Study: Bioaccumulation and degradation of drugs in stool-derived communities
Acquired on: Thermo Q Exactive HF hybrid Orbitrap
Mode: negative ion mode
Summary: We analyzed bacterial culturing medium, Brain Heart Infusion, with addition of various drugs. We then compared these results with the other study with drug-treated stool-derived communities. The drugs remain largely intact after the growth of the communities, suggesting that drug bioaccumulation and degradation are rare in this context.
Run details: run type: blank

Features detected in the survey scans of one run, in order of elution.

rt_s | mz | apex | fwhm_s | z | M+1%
28 | 197.8076 | 1.0e5 | 2 | - | -
28 | 165.0745 | 9.9e4 | 17 | - | -
28 | 241.8989 | 9.6e4 | 2 | - | -
28 | 163.9282 | 8.6e4 | 3 | - | -
28 | 195.8106 | 8.0e4 | 2 | - | -
28 | 190.8789 | 7.9e4 | 17 | - | -
28 | 182.8962 | 7.3e4 | 2 | - | -
28 | 191.9280 | 7.2e4 | 5 | - | -
28 | 191.8546 | 6.6e4 | 2 | - | -
28 | 338.1459 | 6.0e4 | 2 | - | -
28 | 259.8164 | 5.9e4 | 2 | - | -
28 | 315.8335 | 5.7e4 | 4 | - | -
28 | 336.1301 | 5.5e4 | 2 | - | -
28 | 262.0021 | 5.4e4 | 5 | - | -
28 | 118.9917 | 5.2e4 | 20 | - | -
28 | 289.0019 | 5.2e4 | 2 | - | -
28 | 367.0405 | 4.7e4 | 4 | - | -
28 | 276.0177 | 1.1e5 | 5 | - | -
28 | 205.0088 | 9.7e4 | 25 | - | -
28 | 339.0210 | 7.7e4 | 2 | - | -
28 | 221.9027 | 7.6e4 | 10 | - | -
28 | 253.0849 | 7.2e4 | 4 | - | -
28 | 390.8706 | 7.2e4 | 8 | - | -
28 | 233.9706 | 7.0e4 | 3 | - | -
28 | 82.9532 | 6.2e4 | 11 | - | -
28 | 139.0142 | 6.0e4 | 5 | - | -
28 | 153.0299 | 5.7e4 | 4 | - | -
28 | 138.9061 | 3.8e4 | 3 | - | -
28 | 159.1020 | 2.2e5 | 3 | - | -
28 | 363.8761 | 1.1e5 | 5 | - | -
28 | 352.1251 | 9.8e4 | 3 | - | -
28 | 257.1243 | 6.8e4 | 3 | - | -
28 | 173.0225 | 6.0e4 | 3 | - | -
28 | 194.9051 | 6.0e4 | 3 | - | -
28 | 114.9333 | 5.7e4 | 3 | - | -
28 | 207.1387 | 5.4e4 | 18 | - | -
28 | 233.9358 | 5.0e4 | 5 | - | -
28 | 186.9335 | 4.2e4 | 4 | - | -
29 | 347.0070 | 2.4e5 | 2 | - | -
29 | 225.0767 | 2.4e5 | 3 | - | -
